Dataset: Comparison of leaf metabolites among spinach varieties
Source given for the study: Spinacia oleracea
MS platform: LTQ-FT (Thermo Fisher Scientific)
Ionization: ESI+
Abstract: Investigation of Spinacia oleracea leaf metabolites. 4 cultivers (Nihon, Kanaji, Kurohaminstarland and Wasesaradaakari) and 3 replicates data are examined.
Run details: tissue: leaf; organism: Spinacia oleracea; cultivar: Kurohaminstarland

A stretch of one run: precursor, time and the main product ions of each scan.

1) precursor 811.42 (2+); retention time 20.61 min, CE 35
665.87 43
666.54 133
680.16 430
680.89 152
722.73 117
723.53 59
728.10 74
736.74 999
737.47 278
788.32 181
788.99 57
793.66 73
995.44 38
1066.45 68
1164.50 82
1165.45 189
1166.62 58
1222.50 82

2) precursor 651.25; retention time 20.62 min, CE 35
306.94 374
325.25 698
342.28 441
362.48 374
430.61 348
456.99 764
474.95 419
494.86 599
553.99 343
559.89 323
573.40 381
579.21 395
615.35 322
619.13 336
621.44 736
626.71 477
629.32 552
633.17 999

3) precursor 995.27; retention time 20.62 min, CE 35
477.14 160
633.97 214
649.08 178
697.76 679
699.56 668
832.68 310
909.51 337
949.19 400
963.17 435
978.80 999

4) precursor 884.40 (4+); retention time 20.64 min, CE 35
849.78 344
852.17 242
866.01 254
869.07 394
870.97 238
1071.67 270
1082.99 209
1085.96 264
1087.11 236
1091.57 284
1097.75 226
1121.61 291
1129.89 253
1130.96 999
1136.03 427
1137.00 327
1141.50 271
1142.50 232

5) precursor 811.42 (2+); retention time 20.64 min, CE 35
666.14 126
679.80 149
680.44 622
722.72 155
728.57 49
736.70 999
737.40 381
788.33 168
789.02 47
793.24 52
793.93 81
1065.46 57
1066.46 72
1164.45 77
1165.55 211
1166.54 68
1221.54 46
1222.52 90

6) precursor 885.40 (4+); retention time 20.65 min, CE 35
841.59 251
856.87 296
866.44 346
869.36 341
1072.04 383
1092.03 296
1093.29 248
1097.96 268
1116.30 273
1119.32 274
1121.97 340
1128.49 291
1131.29 999
1135.78 267
1136.58 447
1137.44 418
1142.16 349
1147.22 250

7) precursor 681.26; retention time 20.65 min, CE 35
248.05 413
250.12 238
308.15 152
371.88 863
373.16 733
374.19 999
549.92 138
551.38 354
573.22 165
605.95 108
618.83 214
623.73 128
636.99 106
642.81 141
649.30 132
662.84 198
663.67 167
667.39 159

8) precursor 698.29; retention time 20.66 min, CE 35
233.16 117
325.25 535
342.57 254
343.31 222
483.00 127
501.22 490
506.33 86
518.57 999
519.20 388
565.89 181
623.59 72
652.63 60
657.80 141
659.06 133
662.59 97
666.44 181
674.22 299
680.25 107

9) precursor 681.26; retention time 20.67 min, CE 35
215.45 51
248.24 170
249.17 105
372.07 999
373.12 316
374.11 329
415.18 42
550.39 162
551.21 55
552.10 209
592.68 65
600.06 44
606.29 56
631.27 38
635.52 39
646.59 55
663.19 121
667.56 46

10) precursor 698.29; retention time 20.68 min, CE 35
248.79 36
325.13 172
341.97 47
343.04 255
381.38 45
426.69 50
483.15 54
501.11 158
503.25 46
516.07 38
518.79 999
535.67 62
548.81 55
560.88 53
565.56 46
665.65 43
668.34 53
679.95 126

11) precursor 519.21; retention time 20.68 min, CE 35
205.32 71
209.23 35
215.16 167
233.05 139
251.17 277
269.25 49
307.11 103
325.17 556
343.19 999
345.45 42
353.04 72
367.14 99
387.19 46
429.08 68
467.92 36
483.01 72
501.09 611
501.87 44

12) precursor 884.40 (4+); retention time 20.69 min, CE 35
849.62 352
855.67 270
860.75 443
865.79 390
868.91 352
873.25 289
1053.34 348
1071.54 280
1086.95 326
1091.59 388
1101.35 327
1109.45 312
1121.50 336
1130.32 999
1131.28 450
1135.76 507
1136.75 550
1147.06 394

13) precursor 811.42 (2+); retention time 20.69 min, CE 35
666.39 180
680.18 552
680.92 209
722.99 160
728.06 64
736.33 174
736.97 999
788.28 109
789.04 118
793.66 91
995.46 40
1065.48 41
1066.48 65
1164.43 82
1165.48 195
1166.57 58
1221.51 46
1222.56 83

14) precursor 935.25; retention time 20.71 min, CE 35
375.13 222
452.61 272
627.43 177
684.96 999
756.72 886
759.44 352
773.26 717
788.84 297
797.40 129
802.63 631
828.63 386
865.30 715
874.06 367

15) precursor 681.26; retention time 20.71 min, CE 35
248.13 383
249.10 80
250.26 49
308.10 50
371.98 999
373.09 530
374.08 498
487.35 286
505.09 74
519.25 82
521.71 78
551.01 148
551.86 210
552.48 37
606.20 261
619.49 91
663.17 138
664.27 99

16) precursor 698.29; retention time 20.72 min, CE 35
233.17 179
251.23 124
309.40 84
325.16 184
342.99 106
413.32 88
483.09 221
487.27 201
501.20 586
517.72 236
518.83 999
522.34 221
540.83 88
624.44 197
663.34 89
666.28 114
667.39 202
680.11 190

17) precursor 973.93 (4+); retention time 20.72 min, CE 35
926.55 243
933.01 297
937.74 401
941.43 394
953.98 325
958.43 999
1156.45 332
1166.84 302
1179.02 236
1187.06 230
1208.43 232
1217.57 385
1238.32 475
1243.86 432
1249.13 364
1250.03 552
1255.33 399
1260.39 323

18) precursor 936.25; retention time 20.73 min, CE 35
310.04 519
375.33 469
713.40 999
851.32 203

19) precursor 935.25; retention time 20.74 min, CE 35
345.22 252
464.95 731
513.74 218
592.52 230
662.25 287
860.60 999
917.29 369

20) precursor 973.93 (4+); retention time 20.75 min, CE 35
913.29 287
933.37 250
937.31 242
941.81 470
950.89 449
954.11 266
956.44 429
958.31 688
1118.66 409
1173.34 331
1217.40 232
1238.14 389
1243.59 619
1244.46 391
1249.04 571
1250.01 999
1255.12 642
1259.80 293

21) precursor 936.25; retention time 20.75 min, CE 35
309.14 322
310.30 545
375.01 205
438.32 309
441.43 259
465.05 289
603.88 62
669.87 256
677.55 359
804.57 292
846.30 430
855.39 368
918.19 999
919.31 415

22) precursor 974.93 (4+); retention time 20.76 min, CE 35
941.79 285
951.33 196
954.36 272
957.22 200
958.76 999
961.30 208
1118.92 200
1199.96 210
1212.36 167
1217.45 178
1218.10 269
1235.53 165
1238.65 183
1244.49 508
1249.79 355
1250.53 461
1255.56 328
1260.54 243

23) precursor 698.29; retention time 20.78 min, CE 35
204.20 39
323.31 81
325.23 48
342.95 77
391.29 43
397.52 39
409.15 48
432.15 30
483.31 35
501.14 175
507.14 58
518.74 999
558.24 30
575.44 53
631.35 96
632.24 57
675.47 91
680.27 214

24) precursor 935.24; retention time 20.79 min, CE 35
349.30 59
465.17 999
495.14 59
772.43 434
773.18 216
781.31 407
887.17 93
889.77 289

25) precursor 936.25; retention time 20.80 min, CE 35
334.11 899
375.16 118
490.92 188
494.30 454
569.87 572
627.39 269
760.57 138
804.37 373
847.41 788
900.34 695
904.46 999
918.34 254

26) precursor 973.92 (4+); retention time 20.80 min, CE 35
913.26 406
933.49 380
937.33 401
941.85 355
955.93 322
956.61 321
958.25 999
961.06 452
1118.57 316
1179.31 879
1199.93 435
1217.46 442
1243.45 391
1244.40 714
1249.27 577
1250.25 813
1255.30 494
1260.48 275

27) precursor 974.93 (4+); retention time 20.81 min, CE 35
937.89 360
942.24 234
951.20 582
956.89 223
958.78 755
961.36 668
1119.24 284
1142.62 221
1180.06 347
1200.48 255
1212.95 233
1217.92 376
1238.46 539
1244.21 656
1245.06 328
1249.91 312
1250.59 999
1255.46 671

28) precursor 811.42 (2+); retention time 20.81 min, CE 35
666.28 137
667.05 53
680.26 528
680.98 151
722.80 166
723.56 55
728.05 63
736.76 999
737.45 303
788.46 217
793.61 91
794.48 47
1065.35 40
1066.43 80
1164.55 119
1165.55 180
1166.55 55
1222.58 80

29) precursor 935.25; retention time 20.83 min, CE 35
513.32 497
595.30 870
619.27 245
727.42 223
784.57 307
820.63 386
903.43 999
905.55 610

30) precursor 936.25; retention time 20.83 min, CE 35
375.04 180
466.37 475
578.14 424
636.24 308
674.97 328
688.75 183
727.14 428
786.51 174
870.30 371
876.19 294
886.04 520
918.19 577
919.21 234
921.88 999

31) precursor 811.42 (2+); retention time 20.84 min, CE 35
308.22 30
666.43 162
671.61 28
680.14 535
680.95 123
722.86 273
727.94 47
736.80 999
737.45 334
788.53 170
793.60 74
995.36 40
1065.37 61
1066.47 73
1164.59 87
1165.48 167
1166.67 59
1222.56 65

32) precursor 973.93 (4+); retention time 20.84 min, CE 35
913.23 402
933.45 296
936.97 334
955.96 269
958.24 999
960.72 293
1174.29 387
1179.04 491
1184.83 285
1217.27 341
1238.09 319
1243.01 271
1243.93 586
1248.68 401
1249.62 667
1250.39 418
1254.96 612
1259.82 312

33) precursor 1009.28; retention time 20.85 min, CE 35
451.37 699
461.98 211
690.34 176
825.29 999
866.03 176
917.73 659
997.24 418

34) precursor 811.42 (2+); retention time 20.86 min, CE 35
666.34 164
680.26 509
680.90 128
722.76 164
723.47 48
728.06 66
736.92 999
737.90 41
788.51 203
793.31 31
794.05 64
1065.41 34
1066.46 55
1164.54 61
1165.53 165
1166.51 38
1222.60 75
1223.65 30

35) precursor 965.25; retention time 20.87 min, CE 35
307.38 359
315.05 644
474.37 810
557.71 570
619.34 759
677.45 341
702.24 217
730.61 285
770.19 999
803.26 923

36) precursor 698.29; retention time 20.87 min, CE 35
251.05 433
343.16 447
353.67 270
369.11 652
392.17 340
476.55 284
501.02 802
502.60 511
503.75 306
517.73 488
518.41 552
536.19 554
552.93 435
607.85 999
617.65 333
662.53 295
677.05 347
679.90 779

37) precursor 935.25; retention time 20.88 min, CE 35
337.40 467
391.28 205
533.40 308
545.17 339
576.25 721
579.37 450
620.13 221
622.23 839
693.33 383
751.21 210
754.96 733
757.31 222
819.69 254
869.21 267
886.10 367
896.09 999
917.17 333
920.84 951

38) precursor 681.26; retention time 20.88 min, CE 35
372.41 310
415.02 255
447.29 564
449.55 316
502.49 426
506.13 426
510.00 310
551.44 320
552.63 283
553.79 296
566.86 394
607.28 267
611.33 410
615.33 319
619.52 685
622.16 230
645.51 320
663.19 999

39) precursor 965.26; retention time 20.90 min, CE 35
374.80 166
465.10 206
499.12 170
625.78 138
632.96 123
738.29 169
873.45 999
889.45 135
907.36 263
928.61 93

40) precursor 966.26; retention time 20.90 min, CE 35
333.21 876
374.95 347
466.51 371
630.10 144
641.34 635
693.30 258
785.14 444
930.21 273
949.62 129
952.47 999

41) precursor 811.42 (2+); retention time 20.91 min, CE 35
666.25 141
680.20 388
680.95 111
722.79 90
723.41 32
727.66 30
736.90 999
738.02 41
788.50 175
793.55 94
802.11 24
1065.43 32
1066.50 44
1164.61 61
1165.53 157
1166.43 33
1221.68 32
1222.63 75

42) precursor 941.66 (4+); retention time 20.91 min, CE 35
881.15 238
896.57 202
904.91 206
905.74 205
913.69 372
918.66 177
926.15 195
1118.64 250
1168.85 166
1175.03 374
1179.52 999
1195.12 184
1201.14 252
1204.41 313
1207.09 563
1212.62 242
1213.27 353
1218.13 354

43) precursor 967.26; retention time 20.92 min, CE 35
315.11 451
375.23 248
509.73 327
643.25 239
740.80 773
787.37 189
852.06 999
880.65 463
882.68 460
911.17 557
923.23 249
925.54 572
934.94 178

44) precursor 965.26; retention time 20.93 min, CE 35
339.31 390
465.28 154
595.54 426
659.41 225
706.30 999
811.65 81
947.51 186

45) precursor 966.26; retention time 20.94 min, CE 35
320.78 95
338.97 102
459.32 92
465.06 298
466.05 512
594.37 81
617.37 35
754.47 109
884.56 311
921.91 449
929.95 999
934.29 363
937.87 29

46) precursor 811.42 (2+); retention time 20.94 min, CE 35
308.14 40
666.13 173
680.25 559
680.93 180
722.92 187
727.91 45
736.77 999
737.46 301
788.48 223
793.69 137
802.18 38
1065.46 52
1066.44 83
1164.68 123
1165.51 178
1166.59 47
1221.71 44
1222.54 100

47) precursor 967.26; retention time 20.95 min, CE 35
424.14 377
448.37 775
463.87 224
581.65 140
654.04 173
800.22 564
805.64 467
820.13 551
852.24 317
917.46 524
935.06 999

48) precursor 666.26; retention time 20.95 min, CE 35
207.18 428
307.21 197
406.88 488
449.14 232
451.31 196
472.28 445
502.27 582
535.16 475
565.80 448
574.94 506
578.38 422
582.06 195
628.92 726
630.00 999
630.75 191
640.48 202
649.30 352
655.62 875

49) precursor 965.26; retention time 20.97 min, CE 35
477.00 80
627.47 381
703.14 226
778.53 999
803.49 296
863.95 309
898.46 199
947.56 91

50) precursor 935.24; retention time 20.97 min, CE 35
318.05 480
497.21 90
592.78 54
641.19 420
736.61 204
769.47 108
841.07 239
853.59 523
868.80 805
886.98 524
891.12 999

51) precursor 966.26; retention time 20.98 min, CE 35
290.40 201
305.94 809
509.93 870
724.65 999
733.83 936
791.32 642
934.10 794
948.23 502
948.95 472

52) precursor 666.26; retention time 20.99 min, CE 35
207.20 380
302.27 158
332.96 196
349.09 225
366.82 407
421.75 352
424.90 299
487.22 238
502.07 268
509.26 218
545.20 165
564.16 200
580.26 169
589.49 465
630.91 443
648.53 999
649.26 226
657.97 448

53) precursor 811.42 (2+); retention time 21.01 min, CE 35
666.29 166
667.00 45
680.18 440
680.93 175
722.68 98
728.02 61
736.30 141
736.97 999
737.90 49
788.27 130
788.97 46
793.56 78
995.41 40
1066.43 77
1164.50 69
1165.46 182
1166.52 48
1222.58 78

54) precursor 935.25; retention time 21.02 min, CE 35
309.41 128
332.85 137
465.38 999
496.32 515
520.13 582
625.72 427
917.49 642

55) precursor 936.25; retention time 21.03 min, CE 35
309.13 428
333.15 328
345.28 616
448.17 475
465.93 764
500.21 363
502.99 292
531.18 197
627.65 999
631.40 382
687.85 158
737.13 654
785.51 419
904.01 858

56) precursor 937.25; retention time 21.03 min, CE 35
375.18 744
467.21 113
509.33 465
617.12 511
757.94 124
817.80 344
861.49 388
894.32 284
919.10 999

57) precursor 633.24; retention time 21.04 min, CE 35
191.16 167
209.24 126
223.34 95
367.40 93
389.07 280
413.02 167
424.75 226
461.02 366
502.10 111
507.22 92
513.30 98
533.59 167
535.65 385
560.21 95
587.22 197
588.83 157
597.26 673
614.96 999

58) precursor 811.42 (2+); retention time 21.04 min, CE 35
666.36 143
679.93 114
680.55 376
722.97 103
728.14 49
736.96 999
788.47 217
793.25 27
793.89 85
995.50 36
1065.41 48
1066.43 49
1164.55 66
1165.47 126
1166.46 47
1221.42 26
1222.57 51
1223.47 28

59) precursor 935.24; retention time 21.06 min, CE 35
331.80 213
333.31 261
375.50 215
465.19 276
491.25 243
667.55 974
773.47 622
837.89 999
881.24 518

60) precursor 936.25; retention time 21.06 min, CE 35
309.20 628
331.77 80
334.00 123
375.56 238
376.21 160
466.17 999
522.28 470
613.37 144
627.42 225
756.37 422
876.43 498
895.62 166
896.69 327
918.00 759

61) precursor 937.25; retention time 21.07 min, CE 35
373.20 445
465.48 999
468.29 224
490.09 745
561.15 203
683.18 889
758.31 201
789.51 358
849.27 259
851.18 669
863.86 188

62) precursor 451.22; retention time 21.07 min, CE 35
217.36 139
231.22 132
253.19 192
257.99 121
273.28 436
280.73 141
296.91 155
303.13 123
333.06 165
390.58 188
398.03 163
403.92 153
415.51 154
418.85 265
429.86 262
433.16 659
437.01 999
441.75 274

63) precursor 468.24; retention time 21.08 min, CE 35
235.17 33
253.11 92
270.97 65
288.99 999
338.97 25
438.13 39
450.10 293
450.80 209

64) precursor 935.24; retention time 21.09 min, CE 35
321.13 345
426.29 419
656.42 622
715.18 434
738.77 841
759.26 999
889.49 169
917.62 803

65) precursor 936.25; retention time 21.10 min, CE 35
309.15 241
513.13 729
645.15 999
680.38 516

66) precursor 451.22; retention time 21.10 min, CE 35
197.22 262
210.13 513
211.00 289
273.58 754
288.98 570
301.08 385
312.25 249
363.35 810
368.08 299
371.08 317
381.39 267
393.08 442
419.56 439
421.15 417
422.05 299
423.04 329
433.21 999
436.34 759

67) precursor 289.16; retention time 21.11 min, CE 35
235.17 72
252.99 999
270.40 52
271.00 289

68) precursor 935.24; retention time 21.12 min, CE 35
281.32 795
659.58 614
702.63 494
773.08 884
861.41 999

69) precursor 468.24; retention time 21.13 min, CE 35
235.25 42
252.91 103
271.34 39
288.50 204
289.15 999
325.93 21
344.88 37
357.18 33
377.76 43
386.85 43
406.30 25
423.67 49
432.67 40
438.32 29
450.15 338
450.85 146
451.82 23
459.40 22

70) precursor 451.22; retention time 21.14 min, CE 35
223.27 344
243.39 192
272.28 267
281.24 340
286.18 511
338.20 184
343.00 221
360.95 194
362.31 256
363.18 617
369.82 211
370.43 381
406.20 421
415.27 188
429.94 393
433.27 999
434.64 245
442.06 201

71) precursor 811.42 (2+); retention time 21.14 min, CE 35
666.19 160
666.99 37
679.74 130
680.45 553
722.77 107
723.40 45
728.44 36
736.70 999
737.38 330
788.61 192
793.52 99
1065.45 45
1066.49 73
1164.61 112
1165.62 174
1166.53 40
1221.46 34
1222.47 92

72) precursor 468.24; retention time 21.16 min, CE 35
175.34 34
252.71 46
253.35 77
270.58 26
289.04 999
338.79 30
365.12 25
377.63 36
386.66 27
387.26 92
406.83 24
422.87 24
433.21 32
443.73 98
450.12 262
450.85 268
451.64 20

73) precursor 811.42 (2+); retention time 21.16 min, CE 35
666.26 108
680.21 440
680.95 120
722.75 97
723.55 33
727.95 32
736.86 999
737.89 40
788.35 136
793.65 100
994.32 35
995.38 32
1065.41 36
1066.52 68
1164.50 70
1165.45 134
1166.59 47
1222.47 49

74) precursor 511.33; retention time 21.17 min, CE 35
330.97 218
333.25 254
334.22 185
335.24 490
339.17 239
371.40 237
405.76 165
409.28 246
429.67 468
445.16 149
452.35 184
461.58 277
467.16 350
474.81 160
475.44 346
486.31 188
493.11 999
494.36 229
